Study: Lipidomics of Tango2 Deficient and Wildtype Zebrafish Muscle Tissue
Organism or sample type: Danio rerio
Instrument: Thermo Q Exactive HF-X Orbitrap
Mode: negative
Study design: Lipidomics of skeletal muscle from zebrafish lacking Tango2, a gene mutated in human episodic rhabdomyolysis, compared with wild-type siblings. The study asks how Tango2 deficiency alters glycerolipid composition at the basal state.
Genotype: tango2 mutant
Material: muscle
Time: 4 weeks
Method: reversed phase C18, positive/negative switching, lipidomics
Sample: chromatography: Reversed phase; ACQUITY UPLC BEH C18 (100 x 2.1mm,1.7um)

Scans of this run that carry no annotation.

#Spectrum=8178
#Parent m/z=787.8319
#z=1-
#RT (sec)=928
787.8305 ... 100, 701.8114 ... 15, 701.6844 ... 23, 648.3543 ... 14, 424.8439 ... 12, 314.2887 ... 13,
283.2648 ... 42, 281.2494 ... 15, 152.9954 ... 37, 78.9581 ... 27, 60.9479 ... 21

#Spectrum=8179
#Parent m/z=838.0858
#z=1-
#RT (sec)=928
838.0842 ... 100, 708.1782 ... 97, 283.2647 ... 72, 152.9958 ... 37, 120.0959 ... 27, 100.8914 ... 32,
78.9579 ... 35, 60.9504 ... 86

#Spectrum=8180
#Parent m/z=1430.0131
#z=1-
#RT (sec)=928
1314.1523 ... 23, 1191.1268 ... 21, 708.2836 ... 47, 281.2491 ... 100, 255.2313 ... 78, 164.9294 ... 17,
152.9954 ... 73

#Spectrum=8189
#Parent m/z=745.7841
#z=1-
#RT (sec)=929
745.7789 ... 100, 559.2939 ... 16, 527.9786 ... 17, 285.2359 ... 16, 281.2491 ... 49, 249.9036 ... 14,
218.8847 ... 61, 217.0803 ... 14, 161.2021 ... 16

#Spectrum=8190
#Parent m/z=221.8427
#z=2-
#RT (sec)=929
221.8425 ... 100, 219.8455 ... 1, 204.8838 ... 2, 203.8756 ... 1, 203.8319 ... 1, 186.8725 ... 1,
184.8767 ... 1, 176.8366 ... 9, 162.8387 ... 12, 141.8676 ... 1, 121.0283 ... 1, 118.8989 ... 1,
99.9248 ... 1, 60.9496 ... 1

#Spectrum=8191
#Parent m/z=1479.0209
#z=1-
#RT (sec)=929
952.9935 ... 36, 702.4454 ... 37, 497.1208 ... 38, 282.2531 ... 36, 281.2491 ... 74, 279.2326 ... 100,
255.2325 ... 47, 152.9954 ... 65

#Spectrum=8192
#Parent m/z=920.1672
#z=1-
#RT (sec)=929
870.3406 ... 63, 702.3930 ... 100, 589.6182 ... 62, 365.2552 ... 54, 275.7905 ... 62

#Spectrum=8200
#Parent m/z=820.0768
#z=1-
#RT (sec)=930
820.0738 ... 100, 649.9838 ... 13, 523.7697 ... 11, 298.7433 ... 13, 170.0215 ... 16, 76.9705 ... 10,
61.9873 ... 11

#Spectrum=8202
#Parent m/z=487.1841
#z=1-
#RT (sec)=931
487.1824 ... 63, 446.9916 ... 9, 426.9811 ... 10, 259.1068 ... 100, 173.0579 ... 9, 85.0394 ... 5,
73.0397 ... 74

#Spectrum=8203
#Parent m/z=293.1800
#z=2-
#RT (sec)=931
293.1798 ... 100, 272.9968 ... 8, 252.9902 ... 5, 248.7568 ... 2, 248.3621 ... 2, 244.9833 ... 3,
242.9860 ... 2, 218.9834 ... 5, 218.9579 ... 4, 130.9914 ... 2, 96.9592 ... 50, 70.1436 ... 2,
60.5953 ... 3

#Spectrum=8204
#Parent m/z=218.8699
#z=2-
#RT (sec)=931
202.8864 ... 17, 201.8339 ... 33, 199.0005 ... 89, 198.9806 ... 76, 190.9924 ... 33, 178.9922 ... 77,
175.0370 ... 38, 174.9896 ... 100, 170.9868 ... 47, 160.8422 ... 94, 154.9923 ... 17, 132.9903 ... 26,
61.9873 ... 26, 60.5941 ... 22

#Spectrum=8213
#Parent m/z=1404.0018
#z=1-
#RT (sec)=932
743.0110 ... 11, 708.1425 ... 11, 673.4947 ... 15, 467.7396 ... 12, 391.2233 ... 18, 281.2472 ... 38,
255.2332 ... 100, 255.2096 ... 9, 218.1625 ... 11, 194.1073 ... 10, 152.9959 ... 41

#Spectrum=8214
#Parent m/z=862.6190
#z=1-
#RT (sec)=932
708.7997 ... 100, 614.7972 ... 34, 434.6665 ... 29, 341.2997 ... 28, 301.7100 ... 76, 268.8623 ... 28,
213.0140 ... 45, 199.9226 ... 29, 133.1142 ... 26, 75.0507 ... 28, 60.9532 ... 31, 60.9501 ... 72

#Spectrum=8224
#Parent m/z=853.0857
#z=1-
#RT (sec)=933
853.0846 ... 100, 473.3550 ... 9, 285.5215 ... 9, 219.4701 ... 31, 213.0141 ... 16, 122.5541 ... 8,
96.3193 ... 9, 81.5435 ... 7, 60.5833 ... 16

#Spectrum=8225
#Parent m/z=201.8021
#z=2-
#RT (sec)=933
201.8019 ... 81, 166.8327 ... 30, 164.8356 ... 100, 159.8932 ... 6

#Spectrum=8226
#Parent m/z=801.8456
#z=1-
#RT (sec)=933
801.8483 ... 100, 702.2353 ... 29, 505.6550 ... 15, 225.1957 ... 16, 71.9440 ... 15, 60.9462 ... 46

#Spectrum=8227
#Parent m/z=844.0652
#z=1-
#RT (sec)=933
702.2523 ... 65, 471.8521 ... 46, 61.9875 ... 50, 60.9439 ... 100, 59.9701 ... 39

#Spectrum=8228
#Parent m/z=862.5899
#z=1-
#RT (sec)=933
702.3123 ... 73, 221.1747 ... 47, 213.0153 ... 100, 211.0352 ... 44, 73.8906 ... 42, 60.9415 ... 95

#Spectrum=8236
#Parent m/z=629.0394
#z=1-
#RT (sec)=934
629.0399 ... 100, 609.0380 ... 2, 427.1077 ... 1, 235.0562 ... 1, 218.1222 ... 6

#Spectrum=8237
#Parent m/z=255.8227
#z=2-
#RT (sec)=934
219.8454 ... 100

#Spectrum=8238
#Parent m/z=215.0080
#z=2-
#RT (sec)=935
219.0898 ... 23, 219.0648 ... 15, 218.3325 ... 9, 197.1185 ... 12, 195.0050 ... 12, 194.9873 ... 70,
182.8589 ... 100, 166.9923 ... 33, 159.0417 ... 15, 157.8628 ... 18, 128.9952 ... 20, 125.8726 ... 73,
116.9948 ... 13, 60.5917 ... 9

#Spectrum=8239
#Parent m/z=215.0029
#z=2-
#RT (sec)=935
233.9406 ... 11, 218.0961 ... 33, 218.0700 ... 28, 197.1186 ... 17, 195.0053 ... 15, 194.9872 ... 100,
182.8598 ... 95, 166.9917 ... 52, 159.0425 ... 19, 157.8631 ... 25, 128.9951 ... 21, 125.8724 ... 87,
116.9947 ... 22, 60.6248 ... 19

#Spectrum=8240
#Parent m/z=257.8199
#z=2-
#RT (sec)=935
221.8423 ... 100, 219.8454 ... 44

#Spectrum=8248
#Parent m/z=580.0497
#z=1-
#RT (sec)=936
580.0502 ... 100, 560.0458 ... 1, 559.0351 ... 2, 491.0450 ... 1, 473.1719 ... 1, 367.0359 ... 8,
308.9575 ... 1

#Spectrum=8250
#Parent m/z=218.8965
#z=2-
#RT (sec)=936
201.8354 ... 29, 199.0005 ... 59, 198.9823 ... 58, 190.9924 ... 25, 178.9915 ... 60, 175.0372 ... 26,
174.9896 ... 92, 170.9869 ... 47, 160.8414 ... 100, 158.8929 ... 20, 154.9922 ... 25, 132.9898 ... 27,
61.9873 ... 23, 60.9453 ... 37

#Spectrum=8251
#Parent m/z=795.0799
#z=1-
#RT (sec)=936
795.0744 ... 100, 372.2662 ... 27, 226.8415 ... 26, 213.0148 ... 28, 188.0886 ... 22

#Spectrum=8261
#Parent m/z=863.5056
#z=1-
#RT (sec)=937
758.3940 ... 37, 725.3276 ... 37, 714.3449 ... 38, 701.5342 ... 55, 543.3070 ... 35, 298.1143 ... 34,
213.0146 ... 87, 168.0032 ... 31, 163.9012 ... 36, 60.9465 ... 100

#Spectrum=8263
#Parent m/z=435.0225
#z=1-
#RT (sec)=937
435.0232 ... 100, 415.0174 ... 2, 394.9996 ... 1, 374.9887 ... 1, 367.0214 ... 1, 361.9353 ... 1,
347.0120 ... 2, 327.0048 ... 2, 313.0136 ... 1, 306.9984 ... 1, 221.1941 ... 1, 152.9957 ... 1,
91.0102 ... 1, 60.9523 ... 1

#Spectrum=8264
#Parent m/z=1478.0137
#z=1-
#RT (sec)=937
1265.4897 ... 27, 1107.4462 ... 30, 996.6464 ... 28, 790.1042 ... 30, 709.2255 ... 86, 281.2464 ... 66,
279.2310 ... 91, 255.2320 ... 33, 152.9963 ... 100, 131.0024 ... 26

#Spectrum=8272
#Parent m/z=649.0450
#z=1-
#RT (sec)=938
649.0461 ... 100, 629.0401 ... 4, 601.5710 ... 1, 580.0519 ... 2, 521.0177 ... 1, 435.0219 ... 19,
367.0191 ... 2, 347.0126 ... 2, 213.0142 ... 3, 96.0730 ... 1, 60.9463 ... 3

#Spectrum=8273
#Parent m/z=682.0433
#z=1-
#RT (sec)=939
682.0454 ... 51, 650.0511 ... 11, 468.3662 ... 4, 453.0343 ... 100, 345.0840 ... 4, 270.0445 ... 4,
239.0122 ... 6, 229.0112 ... 5, 217.0767 ... 4, 213.0146 ... 38, 143.0108 ... 21, 58.9853 ... 4

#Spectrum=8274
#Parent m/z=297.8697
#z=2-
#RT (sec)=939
301.6577 ... 4, 261.8929 ... 100, 260.8849 ... 31, 246.8693 ... 19, 228.9031 ... 3, 219.8453 ... 43,
136.8911 ... 3, 134.8940 ... 8, 60.9463 ... 4

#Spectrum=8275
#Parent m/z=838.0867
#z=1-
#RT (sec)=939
838.0754 ... 22, 807.2423 ... 7, 215.2304 ... 100, 152.9937 ... 6, 142.9565 ... 7

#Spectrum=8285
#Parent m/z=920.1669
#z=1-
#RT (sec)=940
909.0461 ... 56, 708.7703 ... 86, 708.6366 ... 100, 170.0366 ... 56

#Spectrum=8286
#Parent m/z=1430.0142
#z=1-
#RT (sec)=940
852.7953 ... 25, 689.2759 ... 26, 470.1884 ... 26, 301.7047 ... 58, 281.2472 ... 51, 255.2316 ... 100,
152.9955 ... 82

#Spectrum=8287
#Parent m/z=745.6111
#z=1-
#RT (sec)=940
359.1794 ... 11, 281.2496 ... 14, 215.9382 ... 100, 84.0335 ... 10, 69.9859 ... 10

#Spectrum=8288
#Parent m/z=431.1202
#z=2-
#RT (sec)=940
431.1220 ... 17, 411.0059 ... 29, 390.9912 ... 19, 370.9905 ... 8, 350.9913 ... 9, 231.0752 ... 100,
231.0094 ... 9, 215.9382 ... 25, 215.9112 ... 31, 199.0376 ... 67, 173.0579 ... 44, 162.2405 ... 6,
60.7629 ... 11, 54.0559 ... 6

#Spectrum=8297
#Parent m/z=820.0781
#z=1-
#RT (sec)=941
820.0759 ... 100, 302.2980 ... 16, 219.0773 ... 27, 219.0538 ... 31, 170.0233 ... 17, 116.1174 ... 15

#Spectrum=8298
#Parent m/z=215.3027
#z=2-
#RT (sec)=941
219.0442 ... 9, 195.0054 ... 8, 194.9870 ... 50, 182.8601 ... 39, 171.1035 ... 7, 166.9920 ... 29,
159.0425 ... 14, 157.8622 ... 25, 128.9951 ... 12, 127.8696 ... 9, 126.8800 ... 8, 125.8726 ... 100,
116.9953 ... 7, 61.9872 ... 9

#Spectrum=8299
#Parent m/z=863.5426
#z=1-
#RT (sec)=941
848.7461 ... 23, 571.0980 ... 27, 332.2373 ... 24, 290.8043 ... 27, 219.0811 ... 33, 219.0598 ... 100,
214.8859 ... 26, 213.0143 ... 44, 162.0073 ... 23, 64.9838 ... 24

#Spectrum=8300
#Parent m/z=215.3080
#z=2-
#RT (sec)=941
219.0544 ... 28, 197.1188 ... 9, 195.0072 ... 14, 194.9874 ... 53, 182.8597 ... 56, 171.1022 ... 7,
166.9922 ... 24, 159.0425 ... 9, 157.8627 ... 23, 153.1273 ... 8, 128.9952 ... 16, 125.8724 ... 100,
116.9946 ... 9, 60.5912 ... 8

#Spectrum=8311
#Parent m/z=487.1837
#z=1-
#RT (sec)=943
487.1846 ... 53, 406.0355 ... 6, 386.9912 ... 7, 259.1069 ... 100, 73.0397 ... 70, 60.9470 ... 14,
59.9853 ... 5

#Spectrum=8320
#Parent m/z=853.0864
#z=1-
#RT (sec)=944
853.0854 ... 100, 529.9882 ... 8, 313.3647 ... 9, 227.1321 ... 7, 213.0139 ... 18, 146.0086 ... 8,
117.0721 ... 7

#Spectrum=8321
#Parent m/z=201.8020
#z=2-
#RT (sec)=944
201.8019 ... 84, 166.8327 ... 32, 164.8357 ... 100, 159.8931 ... 8

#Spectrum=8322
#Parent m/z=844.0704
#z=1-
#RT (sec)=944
497.2628 ... 15, 356.5428 ... 18, 333.6465 ... 14, 217.4679 ... 100, 135.3080 ... 14, 66.5005 ... 14,
60.6542 ... 31

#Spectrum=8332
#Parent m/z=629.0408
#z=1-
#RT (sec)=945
629.0399 ... 100, 609.0337 ... 2, 583.0577 ... 2, 481.0128 ... 2, 313.1767 ... 1, 289.8696 ... 1,
246.1903 ... 1, 215.0398 ... 2, 215.0083 ... 11, 214.9725 ... 5, 214.9447 ... 2, 94.0351 ... 1,
60.9462 ... 4

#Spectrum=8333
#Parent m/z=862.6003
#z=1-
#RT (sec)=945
435.0194 ... 25, 219.0860 ... 100, 213.0147 ... 48, 170.0462 ... 25, 84.0788 ... 32

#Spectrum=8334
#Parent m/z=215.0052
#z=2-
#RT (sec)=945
219.0768 ... 32, 197.1187 ... 14, 195.0067 ... 15, 194.9871 ... 72, 182.8591 ... 100, 175.0004 ... 8,
166.9928 ... 40, 159.0427 ... 12, 157.8625 ... 26, 153.1285 ... 17, 128.9950 ... 17, 126.8795 ... 9,
125.8726 ... 91, 116.9950 ... 13

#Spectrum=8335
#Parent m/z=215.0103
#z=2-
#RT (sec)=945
218.1185 ... 49, 215.0141 ... 63, 195.0067 ... 22, 194.9875 ... 81, 186.9991 ... 12, 182.8598 ... 100,
170.8720 ... 11, 166.9922 ... 43, 157.8622 ... 21, 153.1285 ... 17, 128.9955 ... 15, 125.8722 ... 79,
116.9954 ... 11, 60.6228 ... 13

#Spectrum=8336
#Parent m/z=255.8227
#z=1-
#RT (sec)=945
219.8455 ... 100

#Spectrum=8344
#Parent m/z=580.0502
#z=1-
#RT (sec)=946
580.0502 ... 100, 560.0439 ... 2, 559.0393 ... 1, 540.0412 ... 1, 491.0435 ... 1, 471.0330 ... 1,
367.0356 ... 6, 60.9468 ... 1

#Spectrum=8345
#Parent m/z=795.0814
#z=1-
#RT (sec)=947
795.0792 ... 62, 401.1553 ... 26, 315.6926 ... 27, 215.2744 ... 100, 175.9846 ... 26, 157.1126 ... 23,
110.0367 ... 22, 82.9751 ... 26, 57.9775 ... 27

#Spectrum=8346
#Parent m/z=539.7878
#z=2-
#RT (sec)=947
544.0339 ... 20, 506.0592 ... 19, 363.3713 ... 17, 280.8690 ... 58, 236.8773 ... 41, 218.8673 ... 19,
190.9279 ... 56, 187.9414 ... 33, 174.8785 ... 46, 162.9333 ... 33, 146.9377 ... 100, 118.9427 ... 26,
102.9477 ... 50, 60.9464 ... 47

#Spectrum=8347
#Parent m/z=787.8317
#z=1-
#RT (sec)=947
787.8309 ... 100, 710.8910 ... 76, 360.7755 ... 22, 283.2660 ... 40, 180.0944 ... 24, 152.9947 ... 48,
147.9193 ... 25, 78.9579 ... 37, 60.9527 ... 53

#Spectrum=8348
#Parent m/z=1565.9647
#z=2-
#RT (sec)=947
1471.2477 ... 31, 980.5833 ... 27, 844.4520 ... 32, 739.5862 ... 28, 711.0341 ... 100, 570.1566 ... 30,
527.2053 ... 34, 197.5489 ... 27

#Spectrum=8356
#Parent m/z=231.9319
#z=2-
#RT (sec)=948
215.9066 ... 32, 187.9417 ... 61, 186.9339 ... 53, 175.9415 ... 92, 144.9227 ... 26, 143.9513 ... 44,
142.9433 ... 25, 129.9355 ... 27, 127.8697 ... 16, 116.9277 ... 44, 115.9199 ... 64, 100.9326 ... 34,
99.9249 ... 100, 84.9377 ... 22

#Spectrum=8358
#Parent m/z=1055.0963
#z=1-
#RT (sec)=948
1055.0856 ... 54, 785.6475 ... 16, 719.7493 ... 15, 606.8481 ... 12, 216.9852 ... 100, 201.8427 ... 15,
177.8483 ... 13, 157.1931 ... 12, 95.0679 ... 14

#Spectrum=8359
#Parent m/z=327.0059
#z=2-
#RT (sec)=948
327.0061 ... 100, 307.0019 ... 23, 286.9951 ... 6, 278.9880 ... 3, 266.9863 ... 4, 243.0390 ... 2,
240.9894 ... 3, 199.8526 ... 2, 191.9140 ... 2, 60.9475 ... 3, 60.9446 ... 3

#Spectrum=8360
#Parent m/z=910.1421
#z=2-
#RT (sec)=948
854.8060 ... 51, 702.5926 ... 100, 648.0321 ... 45, 527.8925 ... 45, 481.3430 ... 46, 256.7342 ... 46,
250.1572 ... 49, 110.2211 ... 47, 103.2822 ... 42, 90.5180 ... 38, 80.0848 ... 38

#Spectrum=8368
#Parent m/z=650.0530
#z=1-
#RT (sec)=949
650.0504 ... 100, 436.0282 ... 10, 435.0244 ... 12, 395.8692 ... 3, 387.0225 ... 4, 213.0152 ... 17,
170.0602 ... 3, 117.0965 ... 3, 60.9467 ... 6

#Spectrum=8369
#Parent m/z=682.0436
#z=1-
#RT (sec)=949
682.0441 ... 61, 674.6036 ... 5, 650.0527 ... 10, 453.0342 ... 100, 452.9658 ... 8, 403.0255 ... 4,
328.7001 ... 5, 299.1626 ... 5, 229.0080 ... 6, 213.0145 ... 37, 143.0106 ... 21, 118.0495 ... 4,
60.9467 ... 10, 58.9776 ... 4

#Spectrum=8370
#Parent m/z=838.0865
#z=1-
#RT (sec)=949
838.0904 ... 28, 384.4545 ... 7, 321.9659 ... 6, 283.2648 ... 12, 215.2355 ... 100, 152.9955 ... 10,
69.9394 ... 6

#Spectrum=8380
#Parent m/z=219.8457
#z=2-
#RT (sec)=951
237.8567 ... 1, 219.8456 ... 100, 202.8868 ... 2, 201.8799 ... 1, 201.8349 ... 2, 187.8888 ... 1,
184.8764 ... 1, 160.8416 ... 12, 159.8930 ... 1, 143.8982 ... 1, 129.8663 ... 1, 60.9456 ... 1

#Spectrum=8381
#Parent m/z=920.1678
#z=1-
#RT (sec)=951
850.0302 ... 30, 742.8822 ... 29, 575.0153 ... 28, 420.9238 ... 28, 218.9057 ... 44, 218.8804 ... 100,
192.9760 ... 24, 115.9514 ... 25, 105.8751 ... 24

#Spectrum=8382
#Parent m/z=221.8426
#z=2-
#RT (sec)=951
221.8425 ... 100, 219.8459 ... 1, 204.8833 ... 2, 203.8753 ... 1, 203.8319 ... 2, 176.9044 ... 2,
176.8369 ... 7, 162.8387 ... 17, 154.9919 ... 1, 147.9016 ... 1, 121.0282 ... 2, 118.8985 ... 2,
99.9247 ... 1, 60.9445 ... 1

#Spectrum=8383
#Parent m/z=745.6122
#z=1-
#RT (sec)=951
727.2282 ... 38, 702.2006 ... 55, 386.0179 ... 37, 281.2490 ... 100, 177.9552 ... 36, 152.9952 ... 42,
117.0204 ... 39, 93.0906 ... 30, 60.9452 ... 90

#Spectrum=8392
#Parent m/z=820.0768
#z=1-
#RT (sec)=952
820.0815 ... 100, 621.9689 ... 16, 591.7781 ... 14, 212.7607 ... 13, 95.8728 ... 13, 78.9582 ... 17

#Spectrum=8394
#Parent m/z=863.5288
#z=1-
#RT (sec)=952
792.7845 ... 39, 702.1857 ... 68, 702.0724 ... 51, 342.0103 ... 42, 213.0152 ... 100, 174.8143 ... 37,
141.0390 ... 39, 66.8919 ... 37, 60.9470 ... 86

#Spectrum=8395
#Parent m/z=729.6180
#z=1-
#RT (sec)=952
510.5346 ... 7, 466.1773 ... 9, 215.2125 ... 100, 91.3301 ... 7, 60.8803 ... 15, 60.8769 ... 7,
51.8497 ... 7

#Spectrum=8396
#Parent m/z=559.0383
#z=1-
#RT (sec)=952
559.0361 ... 100, 539.0277 ... 3, 433.4453 ... 2, 215.2115 ... 18, 215.1856 ... 5, 141.0900 ... 2,
91.1267 ... 1, 59.9563 ... 1

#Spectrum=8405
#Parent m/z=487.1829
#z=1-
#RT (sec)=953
487.1832 ... 68, 466.9895 ... 10, 426.9873 ... 9, 301.7066 ... 10, 259.1069 ... 100, 180.8889 ... 6,
178.9798 ... 6, 85.0397 ... 10, 80.9776 ... 7, 73.0398 ... 80, 60.9479 ... 8, 60.9451 ... 9

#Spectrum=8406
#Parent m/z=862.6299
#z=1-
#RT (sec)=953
708.8205 ... 100, 213.0137 ... 69, 189.1030 ... 31, 147.9623 ... 27, 115.8385 ... 26, 90.9532 ... 28,
60.9517 ... 80, 60.9480 ... 30

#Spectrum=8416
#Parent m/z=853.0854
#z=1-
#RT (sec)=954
853.0866 ... 100, 630.3056 ... 9, 393.4637 ... 10, 234.1448 ... 9, 213.0146 ... 18

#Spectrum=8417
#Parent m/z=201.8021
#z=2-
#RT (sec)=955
201.8019 ... 85, 166.8327 ... 31, 164.8357 ... 100, 159.8933 ... 15

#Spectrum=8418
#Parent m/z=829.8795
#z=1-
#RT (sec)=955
829.8730 ... 100, 701.7916 ... 21, 278.9654 ... 14, 223.2165 ... 15, 60.9456 ... 33

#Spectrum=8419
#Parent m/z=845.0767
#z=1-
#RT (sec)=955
709.4995 ... 46, 701.8563 ... 91, 235.8708 ... 40, 204.2496 ... 44, 197.7827 ... 42, 149.1287 ... 43,
60.9430 ... 100

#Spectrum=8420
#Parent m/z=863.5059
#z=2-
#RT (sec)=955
701.9022 ... 63, 524.6158 ... 42, 339.6684 ... 41, 301.6537 ... 60, 293.4755 ... 37, 292.6289 ... 44,
213.0147 ... 100, 105.2820 ... 42, 105.1739 ... 35, 85.6930 ... 35, 84.6422 ... 37, 60.9443 ... 51,
60.9411 ... 80, 60.1188 ... 40

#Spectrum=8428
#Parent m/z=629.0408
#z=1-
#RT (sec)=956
629.0397 ... 100, 521.0281 ... 1, 463.1811 ... 1, 416.0261 ... 2, 301.7060 ... 2, 275.9257 ... 1,
215.0513 ... 2, 215.0256 ... 4, 214.9896 ... 11, 214.9576 ... 2, 214.9325 ... 1, 182.1576 ... 1,
60.9464 ... 3

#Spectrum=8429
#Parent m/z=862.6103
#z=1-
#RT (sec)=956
435.0263 ... 28, 218.9686 ... 100, 213.0159 ... 40, 62.8974 ... 21

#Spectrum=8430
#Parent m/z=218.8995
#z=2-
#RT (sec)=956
201.8338 ... 16, 199.0002 ... 71, 198.9820 ... 57, 190.9924 ... 35, 178.9921 ... 60, 175.0374 ... 28,
174.9896 ... 100, 170.9877 ... 39, 160.8415 ... 93, 159.8931 ... 16, 158.8926 ... 15, 154.9918 ... 20,
132.9901 ... 15, 60.9464 ... 33

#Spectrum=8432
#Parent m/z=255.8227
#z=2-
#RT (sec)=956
219.8455 ... 100

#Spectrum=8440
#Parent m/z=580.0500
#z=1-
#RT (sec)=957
580.0503 ... 100, 560.0403 ... 2, 559.0391 ... 1, 491.0446 ... 1, 439.7401 ... 1, 367.0352 ... 7,
359.1270 ... 1, 138.1106 ... 1, 60.9478 ... 1, 60.9448 ... 1

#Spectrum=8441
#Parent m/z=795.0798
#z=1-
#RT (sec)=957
795.0809 ... 87, 278.9431 ... 23, 219.8690 ... 23, 219.0711 ... 100, 213.0146 ... 22, 87.8663 ... 20

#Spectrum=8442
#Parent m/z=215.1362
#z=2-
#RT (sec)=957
219.0829 ... 13, 197.1181 ... 8, 195.0065 ... 10, 194.9871 ... 42, 182.8597 ... 39, 175.0015 ... 5,
166.9922 ... 22, 159.0418 ... 11, 157.8623 ... 27, 153.1276 ... 5, 128.9954 ... 7, 126.8801 ... 8,
125.8725 ... 100, 60.5922 ... 6

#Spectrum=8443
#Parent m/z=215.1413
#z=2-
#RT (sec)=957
218.0849 ... 33, 197.1187 ... 9, 195.0071 ... 14, 194.9873 ... 33, 182.8584 ... 48, 166.9925 ... 27,
159.0424 ... 8, 157.8622 ... 27, 153.1278 ... 10, 147.6067 ... 7, 128.9951 ... 11, 125.8724 ... 100,
116.9953 ... 8, 60.6240 ... 10

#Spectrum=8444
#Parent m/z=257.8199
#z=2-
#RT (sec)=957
221.8425 ... 100, 219.8455 ... 46

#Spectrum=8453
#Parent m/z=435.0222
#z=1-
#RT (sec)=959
435.0234 ... 100, 415.0145 ... 2, 395.0036 ... 1, 394.7423 ... 1, 374.9884 ... 1, 347.0106 ... 2,
327.0023 ... 2, 306.9981 ... 1, 233.0078 ... 1, 215.2753 ... 3, 152.9950 ... 1, 93.9609 ... 1

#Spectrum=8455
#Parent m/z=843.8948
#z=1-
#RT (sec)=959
843.8877 ... 100, 822.2634 ... 34, 584.8054 ... 30, 502.1757 ... 34, 380.7133 ... 29, 257.1253 ... 29,
245.7676 ... 28, 227.0483 ... 29, 136.0418 ... 26, 75.9687 ... 26

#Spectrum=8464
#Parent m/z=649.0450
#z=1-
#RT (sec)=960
649.0462 ... 100, 629.0419 ... 4, 627.7471 ... 1, 580.0479 ... 2, 541.0308 ... 1, 435.0233 ... 21,
367.0193 ... 2, 349.4179 ... 1, 347.0137 ... 2, 327.0110 ... 1, 323.7248 ... 1, 213.0148 ... 4,
81.9222 ... 1, 60.9455 ... 2

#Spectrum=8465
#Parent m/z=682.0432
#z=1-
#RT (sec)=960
682.0429 ... 48, 650.0549 ... 8, 453.0335 ... 100, 383.0333 ... 5, 239.0093 ... 5, 238.8357 ... 5,
213.0149 ... 37, 143.0106 ... 19, 62.9504 ... 4, 60.9453 ... 7

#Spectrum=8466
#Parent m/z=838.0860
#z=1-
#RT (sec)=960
838.0860 ... 24, 474.9655 ... 6, 283.2655 ... 12, 215.2366 ... 100, 152.9962 ... 8, 125.0862 ... 7
